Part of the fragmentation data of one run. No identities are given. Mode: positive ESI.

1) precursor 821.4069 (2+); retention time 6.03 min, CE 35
668.2515  475 / 668.9218  375 / 682.2438  999 / 738.8538  320 / 803.7356  387 / 804.5667  310 / 962.4322  345 / 1226.4064  633 / 1227.4077  368 / 1246.5210  491

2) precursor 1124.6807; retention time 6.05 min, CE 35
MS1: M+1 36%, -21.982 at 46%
864.4373  40 / 994.5077  29 / 995.5396  78 / 1038.4740  73 / 1065.4945  278 / 1066.5203  999 / 1067.5488  86 / 1096.6409  30 / 1105.5310  63 / 1106.5701  270

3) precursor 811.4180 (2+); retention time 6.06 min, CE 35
666.1187  227 / 680.0146  683 / 680.9172  135 / 722.6447  204 / 736.5592  999 / 737.3561  203 / 788.5013  102 / 1065.3770  98 / 1164.3984  171 / 1165.4944  164

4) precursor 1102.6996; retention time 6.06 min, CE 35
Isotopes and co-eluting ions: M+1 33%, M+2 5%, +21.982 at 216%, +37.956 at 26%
485.3359  128 / 486.2764  166 / 608.2485  125 / 647.3305  240 / 648.3457  251 / 665.2869  694 / 666.2191  999 / 892.5618  86 / 1044.2017  306 / 1084.5442  309

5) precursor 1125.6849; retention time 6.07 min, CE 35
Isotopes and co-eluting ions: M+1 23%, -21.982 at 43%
865.4956  27 / 995.5730  29 / 996.5400  77 / 1039.5386  56 / 1066.4772  281 / 1067.5326  999 / 1068.5709  64 / 1097.5841  24 / 1106.5725  62 / 1107.5468  288

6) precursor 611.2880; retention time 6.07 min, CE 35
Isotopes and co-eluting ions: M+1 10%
195.0986  149 / 366.2234  109 / 397.1753  361 / 398.1817  785 / 399.2509  114 / 437.1338  129 / 448.1934  430 / 449.1915  999 / 450.1927  157 / 578.2891  207

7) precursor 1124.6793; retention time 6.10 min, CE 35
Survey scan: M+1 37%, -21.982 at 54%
864.4910  40 / 994.6182  54 / 995.5277  76 / 1038.5543  67 / 1065.5129  509 / 1066.5315  999 / 1067.6523  48 / 1096.5115  31 / 1105.5868  97 / 1106.5652  259

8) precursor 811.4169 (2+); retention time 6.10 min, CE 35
666.0870  286 / 680.0328  693 / 680.8619  148 / 722.6241  191 / 736.5364  999 / 737.3915  252 / 1065.4011  103 / 1164.4485  210 / 1165.4645  154 / 1221.4033  122

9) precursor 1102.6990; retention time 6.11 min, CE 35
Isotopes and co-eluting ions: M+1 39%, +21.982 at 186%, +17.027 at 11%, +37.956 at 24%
485.1627  160 / 486.2148  166 / 607.2245  134 / 647.2140  157 / 648.3176  216 / 665.1661  589 / 666.1791  999 / 892.2041  125 / 1044.4191  322 / 1084.4102  237

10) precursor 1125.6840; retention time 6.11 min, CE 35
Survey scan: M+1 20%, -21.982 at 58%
996.5039  96 / 1039.5190  74 / 1065.7007  27 / 1066.6746  184 / 1067.5391  999 / 1068.6185  81 / 1097.5347  35 / 1106.8412  25 / 1107.5535  296 / 1108.6959  34

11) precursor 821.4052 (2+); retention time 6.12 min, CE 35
668.3182  999 / 676.8040  553 / 682.1596  546 / 733.5372  996 / 803.9816  653 / 1134.5632  528 / 1169.4100  528 / 1226.3589  961 / 1227.4641  527 / 1246.5618  757

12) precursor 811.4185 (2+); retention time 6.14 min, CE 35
666.3922  251 / 680.1816  633 / 680.8625  207 / 722.9540  143 / 736.7119  999 / 737.5886  353 / 788.5152  202 / 1164.5688  166 / 1165.4546  260 / 1222.3462  134

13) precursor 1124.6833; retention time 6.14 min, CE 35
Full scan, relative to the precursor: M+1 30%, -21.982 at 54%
864.4303  30 / 994.4934  59 / 995.5116  63 / 1037.5751  33 / 1038.5127  59 / 1065.5435  499 / 1066.5540  999 / 1067.6161  60 / 1105.7001  158 / 1106.6299  232

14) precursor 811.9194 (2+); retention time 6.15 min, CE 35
666.2207  243 / 667.0574  250 / 680.1710  817 / 680.9622  560 / 723.3389  155 / 736.6934  999 / 737.3979  993 / 788.9594  176 / 1165.4670  301 / 1166.4980  206

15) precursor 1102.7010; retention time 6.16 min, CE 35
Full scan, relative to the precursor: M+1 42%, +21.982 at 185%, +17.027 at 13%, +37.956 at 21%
485.2725  151 / 486.3197  157 / 607.1418  96 / 647.2709  116 / 648.2916  223 / 665.2049  581 / 666.3208  999 / 892.0734  102 / 1044.3269  321 / 1084.5350  321

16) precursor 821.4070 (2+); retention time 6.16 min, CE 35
668.2221  850 / 673.7363  571 / 682.3658  765 / 701.9868  608 / 733.4354  842 / 738.8615  561 / 1133.3302  788 / 1169.3694  559 / 1226.4333  999 / 1246.5715  583

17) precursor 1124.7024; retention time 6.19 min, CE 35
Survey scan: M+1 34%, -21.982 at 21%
654.8738  85 / 899.4066  93 / 949.7175  76 / 995.5828  124 / 1065.6754  165 / 1066.6276  999 / 1067.4331  383 / 1096.6365  93 / 1106.6921  108 / 1107.6006  76

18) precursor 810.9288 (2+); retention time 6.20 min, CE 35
665.9941  206 / 679.9808  585 / 722.2835  105 / 727.5837  93 / 736.4517  999 / 788.0428  149 / 1065.3488  91 / 1164.4390  184 / 1165.4673  108 / 1221.4285  77

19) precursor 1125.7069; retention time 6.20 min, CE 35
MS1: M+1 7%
687.5435  91 / 996.2637  92 / 1067.5261  999 / 1068.6250  470 / 1107.6460  269

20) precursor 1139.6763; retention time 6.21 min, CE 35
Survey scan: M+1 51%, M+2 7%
868.5103  14 / 879.2733  20 / 914.3627  17 / 1010.3843  64 / 1053.5035  46 / 1081.5133  999 / 1082.6250  185 / 1111.6031  30 / 1121.4976  401 / 1122.6331  67

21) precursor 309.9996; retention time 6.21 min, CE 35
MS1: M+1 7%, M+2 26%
202.0203  122 / 204.0005  209 / 244.0278  328 / 245.2021  164 / 246.0594  658 / 247.1055  86 / 267.8799  483 / 281.1690  101 / 281.9702  999 / 291.0828  119

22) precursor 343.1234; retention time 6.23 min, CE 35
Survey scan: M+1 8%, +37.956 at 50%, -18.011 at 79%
109.0583  21 / 144.9879  19 / 163.1294  25 / 180.8517  37 / 273.9794  21 / 274.9612  30 / 297.1245  13 / 324.3422  32 / 324.9927  999 / 325.9954  25

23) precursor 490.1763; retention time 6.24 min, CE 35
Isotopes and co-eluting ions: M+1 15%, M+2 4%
148.0881  999 / 325.0545  17 / 471.1657  10

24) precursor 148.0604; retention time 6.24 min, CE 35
84.1138  13 / 102.1373  206 / 130.0329  999 / 131.1312  15

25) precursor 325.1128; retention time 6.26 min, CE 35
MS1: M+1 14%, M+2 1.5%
127.1622  128 / 145.0789  181 / 163.0162  309 / 253.0511  155 / 258.9639  166 / 268.1525  353 / 269.2427  121 / 271.0667  405 / 288.1063  229 / 288.8569  999

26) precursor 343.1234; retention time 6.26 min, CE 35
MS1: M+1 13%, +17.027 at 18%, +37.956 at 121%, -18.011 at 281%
163.1396  48 / 163.9695  76 / 181.2123  66 / 288.8758  227 / 290.0200  173 / 315.0237  79 / 325.0977  999 / 326.0612  440 / 333.7318  63 / 336.0101  96

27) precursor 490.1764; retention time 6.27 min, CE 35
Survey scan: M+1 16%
148.0883  999 / 310.0853  18 / 324.7592  20 / 471.7109  11

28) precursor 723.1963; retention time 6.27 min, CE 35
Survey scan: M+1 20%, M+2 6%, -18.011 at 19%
204.1482  178 / 366.1500  999 / 366.9562  101 / 368.4184  52 / 380.3464  160 / 528.2829  65 / 542.8968  51 / 559.8599  531 / 561.2022  244 / 680.3444  46

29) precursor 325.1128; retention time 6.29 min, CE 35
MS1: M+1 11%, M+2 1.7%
127.1267  125 / 145.0618  152 / 163.1089  160 / 252.9435  170 / 258.3199  75 / 259.0732  117 / 270.9968  401 / 288.2996  397 / 288.9127  999 / 307.0702  93

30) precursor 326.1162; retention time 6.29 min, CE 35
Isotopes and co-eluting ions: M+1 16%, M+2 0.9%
128.1537  21 / 254.0627  22 / 260.0089  36 / 268.1660  254 / 269.2569  999 / 272.1487  36 / 282.0743  232 / 288.8022  99 / 289.8947  194 / 307.9330  23

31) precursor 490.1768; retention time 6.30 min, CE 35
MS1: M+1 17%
148.0595  999 / 310.1706  23 / 324.8652  15 / 471.8023  27

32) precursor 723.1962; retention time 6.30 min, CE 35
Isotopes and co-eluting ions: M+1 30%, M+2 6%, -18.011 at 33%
204.1054  107 / 366.1634  999 / 380.2157  72 / 381.1534  610 / 440.2062  68 / 527.3196  100 / 559.7818  398 / 561.1387  317 / 595.5554  38 / 633.0219  77

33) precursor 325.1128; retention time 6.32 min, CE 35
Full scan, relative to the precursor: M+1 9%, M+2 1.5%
127.1395  104 / 145.1071  123 / 163.1227  184 / 247.0097  49 / 253.1084  158 / 258.8153  178 / 271.0591  405 / 288.3078  322 / 288.9353  999 / 307.0264  114

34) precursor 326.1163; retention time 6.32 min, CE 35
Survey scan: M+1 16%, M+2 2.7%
146.1284  93 / 254.0275  125 / 259.3104  100 / 268.2129  223 / 269.1778  909 / 272.0270  388 / 282.0386  253 / 288.8618  244 / 289.8008  999 / 307.9587  110

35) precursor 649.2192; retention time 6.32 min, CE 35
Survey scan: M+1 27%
211.0833  300 / 240.9556  369 / 247.1840  283 / 324.9540  999 / 486.9896  164 / 576.9280  105

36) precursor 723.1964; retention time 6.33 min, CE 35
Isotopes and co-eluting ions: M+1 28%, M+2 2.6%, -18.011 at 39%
366.2740  474 / 367.0803  102 / 381.0960  943 / 440.9348  199 / 546.3098  174 / 559.9978  999 / 560.9655  336 / 679.9958  568

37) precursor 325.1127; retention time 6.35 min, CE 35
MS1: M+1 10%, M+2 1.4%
127.1509  104 / 145.1167  116 / 162.9832  145 / 223.0959  52 / 252.9957  143 / 258.8355  118 / 271.0042  326 / 288.0254  100 / 288.7914  999 / 306.9843  90

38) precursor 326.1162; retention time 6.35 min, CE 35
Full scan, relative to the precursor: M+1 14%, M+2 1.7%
163.0728  68 / 268.2476  239 / 269.2415  999 / 270.2440  109 / 270.9428  73 / 272.1636  46 / 282.0017  170 / 289.0075  448 / 289.9081  241 / 308.1870  75

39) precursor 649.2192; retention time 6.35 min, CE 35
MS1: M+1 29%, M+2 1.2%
217.0482  48 / 235.2248  102 / 270.7925  54 / 324.8750  999 / 492.0880  48 / 603.4584  146 / 604.8035  216

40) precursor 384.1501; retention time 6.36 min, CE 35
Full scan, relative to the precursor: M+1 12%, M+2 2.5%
258.8428  18 / 271.1551  10 / 289.1816  31 / 324.8891  999

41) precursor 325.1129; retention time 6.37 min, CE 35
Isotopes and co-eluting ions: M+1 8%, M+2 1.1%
127.0705  102 / 145.0620  125 / 163.0052  183 / 247.1216  54 / 253.1064  163 / 258.8797  143 / 271.0724  342 / 288.0357  153 / 288.9182  999 / 307.0385  103

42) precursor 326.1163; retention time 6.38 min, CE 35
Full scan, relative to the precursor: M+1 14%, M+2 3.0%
163.0084  42 / 268.1705  248 / 269.2193  999 / 270.2796  109 / 271.1025  42 / 272.1232  38 / 282.0680  165 / 288.8033  160 / 289.8643  173 / 306.9650  30

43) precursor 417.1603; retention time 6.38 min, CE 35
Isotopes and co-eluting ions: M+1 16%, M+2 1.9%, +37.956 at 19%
145.1104  67 / 163.0268  179 / 254.8806  999 / 324.8571  110 / 372.1443  14 / 384.8163  13

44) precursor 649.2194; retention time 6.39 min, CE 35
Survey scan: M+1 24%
241.2020  548 / 324.9968  999 / 445.9845  228

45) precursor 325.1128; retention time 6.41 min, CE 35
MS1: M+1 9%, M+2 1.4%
127.1440  105 / 145.1252  136 / 163.0757  167 / 223.0360  61 / 253.1334  158 / 258.8723  164 / 270.9296  371 / 288.0840  138 / 288.8365  999 / 307.0612  90

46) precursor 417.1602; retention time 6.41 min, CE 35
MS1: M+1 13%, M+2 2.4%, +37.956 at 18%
145.1290  24 / 163.0707  194 / 237.1040  15 / 254.8732  999 / 324.2269  23 / 325.0219  84

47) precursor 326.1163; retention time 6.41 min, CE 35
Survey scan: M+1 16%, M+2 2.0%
163.0620  39 / 236.0799  42 / 260.2117  25 / 268.3062  334 / 269.1960  999 / 270.2596  85 / 272.1508  61 / 281.9879  101 / 288.9491  125 / 289.8843  203

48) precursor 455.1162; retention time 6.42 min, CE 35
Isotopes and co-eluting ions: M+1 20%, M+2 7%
278.9789  123 / 293.1331  999 / 313.7221  66 / 319.1325  149

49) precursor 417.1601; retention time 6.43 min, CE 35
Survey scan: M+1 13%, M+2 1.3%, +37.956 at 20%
127.1210  24 / 145.0284  31 / 163.0771  232 / 236.8239  20 / 254.2845  172 / 255.0221  999 / 324.7078  114 / 325.3903  11 / 360.0174  13

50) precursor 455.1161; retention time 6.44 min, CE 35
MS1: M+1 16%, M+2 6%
293.1562  999 / 363.3680  264

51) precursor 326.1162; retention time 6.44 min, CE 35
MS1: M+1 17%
212.0972  24 / 236.0598  47 / 268.3194  305 / 269.1866  999 / 270.1662  90 / 272.0006  47 / 282.0701  64 / 288.6909  17 / 289.8412  97 / 317.2397  14

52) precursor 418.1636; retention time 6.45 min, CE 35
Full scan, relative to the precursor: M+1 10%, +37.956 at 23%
163.1526  261 / 255.2014  648 / 256.1811  999 / 326.1724  286 / 327.7772  183 / 370.1638  146 / 389.1961  147 / 391.1742  289 / 400.0789  203 / 401.2193  220

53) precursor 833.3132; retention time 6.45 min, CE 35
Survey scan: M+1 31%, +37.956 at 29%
308.1177  817 / 455.0939  999 / 702.7968  528

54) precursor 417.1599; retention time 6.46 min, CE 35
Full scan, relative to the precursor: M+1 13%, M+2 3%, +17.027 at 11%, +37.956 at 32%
145.0176  72 / 163.0627  355 / 171.1871  15 / 237.1461  63 / 255.1113  999 / 324.8176  143 / 365.0763  11 / 372.8285  27 / 399.2643  17

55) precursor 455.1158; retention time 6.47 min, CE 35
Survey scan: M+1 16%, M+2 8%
292.9734  999 / 336.0212  335 / 392.2493  301

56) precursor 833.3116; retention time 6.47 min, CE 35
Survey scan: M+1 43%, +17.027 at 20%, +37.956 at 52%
801.3521  999

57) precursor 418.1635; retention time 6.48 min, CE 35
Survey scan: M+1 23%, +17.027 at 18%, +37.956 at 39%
146.1683  791 / 162.9975  527 / 256.0032  757 / 288.2823  999 / 301.0715  400

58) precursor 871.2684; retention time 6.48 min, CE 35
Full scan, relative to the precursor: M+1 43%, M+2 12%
690.1059  641 / 707.5994  503 / 813.0491  999

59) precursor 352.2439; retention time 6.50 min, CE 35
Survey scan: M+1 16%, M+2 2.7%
118.2230  64 / 235.0906  999

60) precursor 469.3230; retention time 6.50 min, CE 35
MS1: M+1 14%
235.0980  610 / 351.1389  92 / 351.9627  999

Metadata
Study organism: Spinacia oleracea
Mass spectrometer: LTQ-FT (Thermo Fisher Scientific)
This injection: tissue: leaf; cultivar: Nihon; organism: Spinacia oleracea; treatment: no film
Repository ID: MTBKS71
